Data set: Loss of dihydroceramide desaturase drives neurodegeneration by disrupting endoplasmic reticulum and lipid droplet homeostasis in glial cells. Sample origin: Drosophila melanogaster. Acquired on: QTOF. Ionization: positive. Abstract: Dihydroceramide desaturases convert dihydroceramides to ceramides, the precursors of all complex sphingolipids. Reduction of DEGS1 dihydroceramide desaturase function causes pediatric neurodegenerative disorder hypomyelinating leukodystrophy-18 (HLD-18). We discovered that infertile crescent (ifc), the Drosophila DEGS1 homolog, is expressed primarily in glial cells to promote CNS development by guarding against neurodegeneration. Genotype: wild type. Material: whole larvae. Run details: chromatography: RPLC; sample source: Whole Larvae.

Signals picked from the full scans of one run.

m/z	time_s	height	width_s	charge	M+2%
698.473	802	4.3e4	6	1	9
724.489	802	2.8e4	6	1	11
676.493	802	3.6e5	7	1	9
664.491	810	1.3e4	8	1	12
547.472	812	3.7e4	7	1	8
829.483	812	1.9e4	8	1	14
824.528	812	1.9e4	8	1	13
807.501	812	1.7e4	11	1	13
634.444	815	1.8e4	15	1	10
702.508	816	6.1e5	7	1	9
724.489	816	8.3e4	6	1	10
740.463	817	1.4e4	6	1	19
521.456	825	1.1e4	7	1	9
690.507	826	5.2e4	10	1	10
634.444	831	3.2e4	7	1	10
833.518	833	2.7e4	6	1	14
503.371	833	1.9e4	7	1	8
573.488	834	4.1e4	6	1	9
850.544	834	4.0e4	6	1	14
855.499	834	2.8e4	6	1	14
728.524	838	2.6e5	13	1	10
750.505	838	3.1e4	13	1	-
547.472	839	1.4e4	6	1	9
736.512	839	1.3e4	6	1	-
631.481	839	1.1e4	7	1	-
758.497	843	1.2e4	6	1	14
660.460	844	1.3e4	6	1	11
754.539	845	3.3e5	7	1	11
776.520	846	3.6e4	6	1	12
716.523	847	4.9e4	8	1	11
503.371	847	2.7e4	7	1	-
519.345	848	1.2e4	8	-	-
690.507	850	1.1e4	9	1	-
102.177	855	2.4e5	569	-	-
686.475	858	1.9e4	11	1	10
678.508	859	1.4e5	7	1	8
762.528	859	1.9e4	5	1	-
700.488	859	1.7e4	7	1	-
573.488	859	1.1e4	7	1	11
599.503	861	1.3e4	7	1	11
876.559	862	1.7e4	6	1	16
881.514	862	1.1e4	7	-	-
529.386	863	1.2e4	7	1	9
130.109	865	4.3e4	320	1	-
780.555	867	1.3e5	7	1	12
802.536	868	2.0e4	6	1	14
479.371	868	1.1e4	4	1	-
742.533	870	2.1e4	16	1	11
742.479	871	7.3e4	10	-	-
726.506	871	5.1e5	10	1	9
784.509	871	1.4e4	6	1	13
712.492	872	7.0e4	6	1	11
1078.263	872	2.2e4	7	2	-
715.514	872	2.0e4	7	2	-
704.525	873	8.2e6	7	1	10
1408.039	873	8.8e4	5	1	34
1430.020	873	3.6e4	6	1	36
727.007	873	3.0e4	9	-	-
1430.522	873	1.1e4	6	1	12
743.482	876	3.2e4	10	1	13
794.492	876	2.8e4	10	1	10
811.481	876	1.0e4	12	1	-
762.575	877	1.9e4	12	1	-
776.232	878	1.2e4	6	1	60
529.387	879	1.1e4	5	1	8
130.109	880	3.5e4	6	1	-
633.497	883	1.9e4	6	1	-
821.511	883	1.2e4	5	-	-
1117.788	885	2.9e4	13	2	-
1482.051	885	3.5e4	11	1	45
741.529	885	2.0e4	13	2	-
1472.057	886	1.7e4	9	-	-
730.542	886	1.1e7	13	1	14
1460.071	886	1.9e5	6	1	39
1482.553	887	1.6e4	11	2	-
1471.556	887	1.7e4	8	1	24
826.544	887	1.2e4	6	1	13
809.517	888	1.4e4	7	1	15
549.488	888	3.8e4	6	1	8
692.523	889	3.3e4	12	1	10
1117.287	890	2.2e4	13	-	-
753.023	891	2.8e4	15	-	-
738.507	892	3.1e4	6	1	-
768.495	893	7.1e4	17	1	17
500.431	893	3.8e4	6	1	6
752.522	893	5.6e5	16	1	-
820.507	893	2.4e4	10	-	-
505.386	894	1.5e4	7	-	-
788.591	896	1.6e4	19	1	17
734.497	897	1.0e4	7	1	15
704.524	898	4.2e5	7	1	10
726.505	899	4.7e4	6	1	13
662.477	900	3.5e5	7	1	8
684.458	900	5.3e4	6	1	8
130.109	900	2.4e4	12	1	-
857.514	900	1.5e4	13	1	14
102.177	900	1.9e5	9	-	-
740.520	900	1.7e4	6	-	-
521.456	900	1.1e4	6	1	-
718.539	901	1.4e5	8	1	10
794.510	903	5.2e4	11	1	18
779.038	903	2.0e4	8	-	-
846.523	903	1.3e4	10	1	17
778.538	903	4.4e5	11	1	11
768.550	903	1.2e4	8	1	12
1156.310	904	1.4e4	7	2	-
1534.082	905	1.6e4	6	1	49
756.557	905	9.9e6	9	1	14
758.698	905	9.0e4	7	-	-
852.560	905	3.7e4	7	1	13
257.211	905	1.8e4	7	-	-
465.394	905	1.1e4	7	1	-
1512.102	906	1.1e5	5	1	42
575.504	906	5.8e4	13	1	9
500.431	906	4.1e4	7	1	6
835.533	906	3.3e4	7	1	13
767.545	906	1.1e4	7	2	-
760.514	908	9.5e4	6	1	11
814.607	909	1.6e4	15	1	-
1444.036	911	1.4e4	6	1	36
549.488	911	4.0e4	6	1	9
738.528	911	3.0e4	6	1	-
688.492	912	1.0e6	7	1	9
1375.975	912	1.6e4	5	1	36
789.611	912	1.3e4	9	1	14
710.474	913	9.7e4	9	1	10
491.410	913	3.7e4	6	1	-
547.472	913	2.0e4	7	1	-
526.448	914	2.9e5	6	1	6
283.227	914	5.9e4	6	1	-
531.403	914	1.9e5	6	1	6
547.376	914	4.3e4	7	-	-
718.540	916	4.3e5	7	1	10
878.576	916	6.4e4	6	1	14
601.519	916	6.3e4	6	1	10
861.549	916	4.1e4	6	1	15
740.521	917	3.8e4	7	1	12
883.530	917	2.8e4	6	1	14
493.387	919	1.1e4	5	-	-
820.525	923	3.9e4	6	1	18
804.553	923	3.9e5	7	1	12
840.622	923	1.3e4	8	-	-
872.538	923	1.3e4	6	1	14
782.571	924	3.6e6	7	1	12
662.475	924	1.1e4	7	1	10
491.410	926	6.6e4	6	1	7
509.420	926	2.0e4	6	1	9
786.530	926	9.9e4	5	1	11
808.510	926	1.5e4	6	1	14
526.448	927	5.5e5	6	1	6
531.404	927	4.1e5	6	1	6
283.227	927	1.7e5	6	1	2
547.376	927	7.3e4	7	1	12
1039.815	927	2.1e4	6	1	26
610.543	927	1.4e4	7	1	13
764.544	928	3.1e4	7	1	-
747.518	929	1.0e4	7	1	17
744.556	929	3.6e5	11	1	11
575.503	929	2.6e4	7	1	-
1428.006	931	1.9e4	4	1	37
714.508	931	1.2e6	6	1	10
736.490	931	1.3e5	6	1	9
379.336	931	2.5e4	5	1	-
573.488	931	1.7e4	6	1	-
752.463	931	1.6e4	5	1	18
815.627	931	1.3e4	6	1	15
758.471	933	1.5e4	8	1	11
766.537	933	3.5e4	10	1	13
519.402	936	3.7e4	8	1	10
491.410	937	8.8e4	7	1	7
516.426	937	1.5e4	20	1	8
392.331	937	1.1e4	6	1	-
659.512	937	2.8e4	6	1	11
514.446	938	2.8e4	7	1	-
509.420	938	2.3e4	6	1	-
790.559	938	2.2e4	5	1	-
526.448	939	4.4e5	6	1	6
283.227	939	1.8e5	6	1	3
601.519	939	1.3e4	6	1	11
531.403	939	6.4e5	7	1	6
547.376	939	9.8e4	9	1	12
1039.815	940	6.7e4	6	1	22
610.541	940	1.8e4	8	1	-
85.101	941	1.1e4	45	-	-
130.109	941	5.3e4	20	-	-
676.491	941	1.2e4	7	1	-
102.177	944	2.3e5	45	-	-
706.539	946	7.3e4	7	1	11
728.520	946	1.3e4	5	1	-
770.570	947	9.1e4	7	1	12
792.551	947	2.0e4	5	1	13
740.524	949	2.4e5	7	1	10
762.505	949	4.4e4	7	1	11
490.462	949	1.6e4	6	1	8
530.454	949	1.8e4	6	1	10
519.403	950	1.3e5	5	1	6
514.447	950	3.0e4	6	1	-
535.376	950	2.7e4	6	1	13
784.486	950	1.1e4	7	1	-
271.227	950	1.1e4	5	1	-
790.607	953	1.6e4	12	1	15
839.512	953	1.1e4	3	1	14
702.507	954	1.3e4	13	1	-
772.513	954	1.3e4	11	1	-
744.047	957	2.4e4	8	1	-
732.557	957	1.0e7	8	1	13
1464.102	957	1.4e5	5	1	38
1486.082	958	3.8e4	7	1	44
1120.310	958	2.6e4	8	2	-
743.545	958	2.7e4	8	-	-
1486.584	958	1.8e4	7	2	-
755.038	960	3.1e4	10	-	-
754.538	961	5.5e5	11	1	11
770.510	961	6.7e4	11	1	-
822.523	961	2.6e4	11	1	14
102.177	962	1.7e5	3	-	-
507.402	962	3.3e4	3	1	6
467.410	962	1.2e4	5	1	7
502.447	963	3.5e4	5	1	7
767.544	963	1.5e4	4	2	-
1490.114	964	1.4e4	5	1	42
577.519	964	1.2e4	7	1	-
758.573	967	1.0e7	14	1	15
1516.133	967	1.1e5	6	1	43
1538.113	968	2.9e4	12	1	53
1538.615	968	1.6e4	11	2	-
1159.333	969	2.4e4	14	2	-
769.560	969	2.1e4	16	2	-
720.554	969	3.1e4	11	-	-
781.054	971	3.0e4	15	-	-
721.557	971	1.3e4	11	-	-
849.542	971	1.1e4	17	1	-
661.528	975	5.7e4	6	1	9
762.529	975	1.6e4	7	1	14
796.526	977	6.4e4	16	1	18
848.539	977	2.2e4	16	-	-
780.553	977	5.3e5	17	1	10
816.622	978	1.5e4	17	-	-
102.177	978	1.6e5	3	-	-
533.418	979	9.7e4	4	1	7
549.392	979	1.8e4	4	1	13
768.551	979	1.8e4	5	-	-
493.425	980	2.8e4	5	1	8
651.567	980	1.6e4	19	-	-
528.463	980	1.5e5	6	1	7
712.489	980	7.1e4	7	1	10
285.243	980	1.9e4	6	1	-
283.227	980	1.5e4	6	1	-
746.571	981	2.2e5	10	1	10
791.627	981	1.1e4	7	1	16
1380.006	981	1.1e4	5	1	40
690.508	982	9.3e5	6	1	9
549.488	982	2.0e4	6	1	8
1474.084	983	1.9e4	5	1	40
603.535	983	1.1e4	7	1	11
784.588	984	7.9e6	7	1	13
788.547	984	2.0e5	6	1	11
1568.163	984	3.2e4	5	1	45
810.526	985	1.7e4	7	1	13
577.519	985	2.1e4	6	1	11
766.559	985	1.5e4	6	1	-
842.638	986	1.6e4	9	1	17
806.569	987	3.5e5	10	1	12
822.541	987	4.2e4	9	1	20
807.070	987	1.4e4	4	-	-
638.608	988	1.6e4	12	1	12
532.470	989	1.8e4	4	-	-
510.488	990	2.8e4	5	1	8
492.478	990	1.4e4	6	-	-
722.554	991	1.3e4	7	1	13
700.572	991	1.1e4	6	1	15
716.524	992	1.7e6	7	1	10
738.505	992	1.4e5	13	1	10
493.425	992	7.7e4	6	1	6
554.478	992	5.0e4	6	1	8
1432.037	992	3.0e4	5	1	41
1454.018	992	1.0e4	6	1	43
575.503	992	2.5e4	7	1	-
817.643	992	1.7e4	12	1	15
528.463	993	3.3e5	6	1	7
285.243	993	1.1e5	6	1	2
283.227	993	2.1e4	7	1	-
511.436	993	2.0e4	6	1	9
533.419	994	3.6e5	8	1	6
549.392	994	5.5e4	8	1	-
534.484	994	1.4e4	5	1	-
746.571	994	2.7e5	7	1	10
1043.846	994	4.0e4	6	1	24
612.556	995	1.1e4	8	-	-
568.457	995	1.8e4	5	1	11
768.552	996	2.5e4	7	1	14
754.478	998	1.2e4	13	1	17
760.486	999	1.8e4	14	1	14
559.434	1003	6.0e4	6	1	7
521.418	1003	3.8e4	5	1	6
575.407	1003	1.7e4	6	1	-
794.567	1004	2.8e4	10	1	-
544.458	1005	1.2e4	14	1	10
772.586	1005	1.5e5	12	1	12
742.540	1007	7.4e5	5	1	10
764.522	1007	1.4e5	6	1	10
780.494	1007	1.8e4	6	1	21
843.658	1007	1.4e4	6	1	17
786.502	1009	1.9e4	9	-	-
704.522	1018	1.1e4	6	1	16
585.449	1019	2.0e4	7	1	9
601.423	1019	1.1e4	8	1	19
547.433	1019	1.0e4	14	1	-
544.457	1020	2.3e4	6	1	9
565.387	1020	1.2e4	7	1	15
130.109	1021	5.0e4	36	-	-
549.413	1021	2.0e4	6	1	8
611.464	1024	1.1e4	5	1	13
550.629	1026	9.0e4	10	1	8
730.538	1026	1.3e4	7	1	-
818.638	1028	1.7e4	9	-	-
1162.357	1029	1.3e4	5	2	-
760.587	1029	4.2e6	6	1	11
782.569	1029	4.3e5	8	1	12
798.541	1029	5.8e4	8	1	19
850.555	1029	3.6e4	8	1	14
783.070	1029	3.4e4	6	1	-
771.577	1029	1.4e4	5	2	-
867.544	1030	1.4e4	11	1	-
840.526	1031	1.1e4	9	-	-
518.493	1033	2.6e4	5	1	8
558.485	1034	1.6e4	5	1	9
570.472	1034	1.1e4	7	1	-
795.576	1034	1.1e4	5	2	-
786.602	1037	2.9e6	6	1	12
876.570	1037	3.2e4	7	1	15
809.085	1037	2.5e4	6	-	-
824.557	1038	5.1e4	6	1	20
893.559	1038	1.3e4	8	1	-
866.541	1038	1.1e4	8	-	-
808.584	1038	4.0e5	7	1	11
844.653	1039	1.8e4	8	1	18
530.478	1040	2.2e4	6	1	9
535.434	1041	7.4e4	5	1	7
551.407	1042	2.1e4	5	1	12
575.428	1045	1.5e4	6	1	-
570.473	1045	1.7e4	7	1	9
666.640	1048	2.6e4	8	1	-
561.450	1049	1.4e5	5	1	7
577.423	1049	3.5e4	7	1	15
762.502	1050	1.8e4	9	-	-
556.494	1050	8.8e4	5	1	7
521.456	1050	1.3e4	5	1	-
577.519	1051	1.2e4	6	1	10
718.540	1051	8.7e5	5	1	10
740.521	1051	1.5e5	6	1	10
774.601	1051	6.5e4	6	1	14
1436.068	1051	1.1e4	4	1	39
812.616	1051	1.1e4	7	1	21
819.658	1052	1.9e4	6	1	15
756.494	1052	1.7e4	6	1	17
689.559	1053	2.6e4	6	1	11
582.510	1059	1.3e5	5	1	8
587.465	1059	1.2e5	10	1	8
603.439	1059	3.6e4	11	1	14
311.258	1059	1.7e4	5	1	-
744.555	1059	7.4e5	6	1	11
766.537	1059	1.3e5	6	1	11
845.674	1059	1.5e4	6	1	19
782.510	1059	1.4e4	6	1	19
788.518	1060	2.0e4	9	1	13
560.502	1067	7.4e4	6	1	-
538.520	1067	4.5e4	6	1	8
520.509	1067	1.8e4	6	1	9
639.640	1067	1.6e4	6	1	12
576.475	1067	1.3e4	6	1	16
625.624	1067	1.1e4	6	-	-
629.454	1072	2.6e4	6	1	16
613.481	1073	5.3e4	6	1	10
608.525	1073	2.6e4	6	1	10
638.656	1089	1.3e4	11	1	12
572.488	1090	1.7e4	6	1	-
577.444	1090	1.3e4	6	1	10
537.535	1090	1.0e4	10	1	-
788.616	1095	2.8e4	7	1	13
603.460	1098	1.2e4	6	1	10
598.504	1099	1.4e4	6	1	-
586.517	1105	1.3e4	7	1	9
624.520	1106	1.2e4	6	1	12
746.569	1114	2.2e4	7	1	13
701.410	1114	3.2e4	9	1	16
764.575	1115	1.0e6	7	1	14
750.560	1115	4.2e5	8	1	13
663.455	1115	2.3e5	7	1	10
685.436	1115	8.2e4	8	1	11
736.543	1115	4.8e4	7	1	12
721.507	1115	3.4e4	9	1	-
680.480	1116	6.3e4	7	1	11
707.491	1116	3.5e4	8	1	12
584.525	1116	3.3e4	6	1	9
605.454	1116	1.9e4	7	1	17
589.481	1117	6.2e4	6	1	8
615.496	1123	4.7e4	9	1	9
610.541	1123	2.5e4	8	1	11
631.470	1123	1.9e4	10	1	-
